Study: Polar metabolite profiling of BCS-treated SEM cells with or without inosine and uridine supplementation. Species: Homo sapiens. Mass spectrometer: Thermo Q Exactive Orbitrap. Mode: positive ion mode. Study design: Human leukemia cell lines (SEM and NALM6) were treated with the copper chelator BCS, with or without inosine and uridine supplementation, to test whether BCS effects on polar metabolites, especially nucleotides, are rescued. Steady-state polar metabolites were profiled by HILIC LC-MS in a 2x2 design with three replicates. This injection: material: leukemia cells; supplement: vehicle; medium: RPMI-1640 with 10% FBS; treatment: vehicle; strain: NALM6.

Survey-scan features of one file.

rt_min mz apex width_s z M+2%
8.33 176.055 2.2e5 20 - -
8.33 461.016 2.1e5 7 - -
8.33 124.039 1.8e5 15 - -
8.33 363.052 1.8e5 14 - -
8.33 204.087 1.8e5 15 - -
8.33 413.021 1.5e5 25 - -
8.33 308.097 1.5e5 8 - -
8.33 284.097 1.4e5 23 - -
8.34 276.998 8.1e5 13 - -
8.34 245.076 7.0e5 10 - -
8.34 268.102 4.5e5 22 - -
8.34 285.069 3.3e5 9 - -
8.34 506.072 3.3e5 14 - -
8.34 239.066 3.3e5 11 - -
8.34 435.019 3.2e5 15 - -
8.34 133.101 3.1e5 11 - -
8.34 154.050 2.8e5 34 - -
8.34 264.071 2.8e5 23 - -
8.34 415.084 2.4e5 13 - -
8.34 258.060 1.9e5 18 - -
8.34 163.071 1.9e5 13 - -
8.34 321.079 1.8e5 13 - -
8.34 410.129 1.8e5 15 - -
8.34 275.087 1.8e5 23 - -
8.34 70.029 1.2e5 13 - -
8.34 200.055 1.1e5 8 - -
8.36 184.006 4.2e5 5 - -
8.36 157.061 3.9e5 11 - -
8.36 345.042 2.9e5 11 - -
8.36 195.069 2.5e5 21 - -
8.36 743.087 2.1e5 11 - -
8.36 758.080 2.0e5 9 - -
8.36 395.026 1.7e5 11 - -
8.36 310.039 1.7e5 17 - -
8.36 138.055 1.5e5 14 - -
8.36 380.118 1.2e5 36 - -
8.36 101.060 1.0e5 7 - -
8.38 342.102 7.8e5 18 - -
8.38 98.984 4.1e5 5 - -
8.38 291.068 3.5e5 17 - -
8.38 86.096 3.5e5 9 - -
8.38 492.114 3.2e5 11 - -
8.38 145.097 3.1e5 11 - -
8.38 633.066 3.0e5 8 - -
8.38 414.104 2.2e5 7 - -
8.38 444.134 1.8e5 7 - -
8.38 508.054 1.4e5 9 - -
8.38 196.060 1.1e5 11 - -
8.40 74.024 9.0e5 13 - -
8.40 252.107 6.1e5 11 - -
8.40 134.058 6.0e5 10 - -
8.40 102.128 3.7e5 10 - -
8.40 363.062 3.3e5 21 - -
8.40 286.113 2.4e5 22 - -
8.42 375.040 8.1e5 32 - -
8.42 384.114 5.4e5 13 - -
8.42 133.020 3.1e5 13 - -
8.42 227.102 2.9e5 10 - -
8.42 184.044 2.5e5 10 - -
8.44 130.044 9.3e5 11 - -
8.44 148.106 8.9e5 6 - -
8.44 172.060 4.2e5 14 - -
8.44 747.609 1.6e5 10 - -
8.44 90.091 1.2e5 9 - -
8.46 85.028 9.0e5 23 - -
8.46 155.042 7.6e5 10 - -
8.46 184.085 7.4e5 53 - -
8.46 153.071 6.7e5 11 - -
8.46 107.065 5.4e5 15 - -
8.46 416.066 4.0e5 23 - -
8.46 509.113 3.3e5 14 - -
8.46 227.114 3.1e5 13 - -
8.46 172.152 2.2e5 57 - -
8.46 394.105 1.9e5 18 - -
8.48 507.113 4.5e5 16 - -
8.48 146.165 3.7e5 37 - -
8.48 166.026 3.1e5 10 - -
8.48 80.973 3.0e5 10 - -
8.48 75.031 2.5e5 15 - -
8.48 142.050 1.6e5 10 - -
8.50 339.107 5.7e5 6 - -
8.50 172.080 4.7e5 11 - -
8.50 85.052 4.0e5 14 - -
8.50 80.049 3.7e5 11 - -
8.50 222.029 3.2e5 9 - -
8.52 217.066 7.1e5 14 - -
8.52 86.096 5.8e5 18 - -
8.52 368.090 5.0e5 9 - -
8.52 376.042 2.6e5 15 - -
8.52 332.078 2.2e5 16 - -
8.52 166.062 2.1e5 24 - -
8.54 186.052 6.3e5 16 - -
8.54 184.057 5.9e5 23 - -
8.54 89.055 5.5e5 13 - -
8.54 331.069 4.9e5 10 - -
8.54 131.118 3.8e5 37 - -
8.54 79.043 3.2e5 14 - -
8.54 407.114 2.3e5 9 - -
8.55 238.045 9.2e5 11 - -
8.55 130.090 8.2e5 9 - -
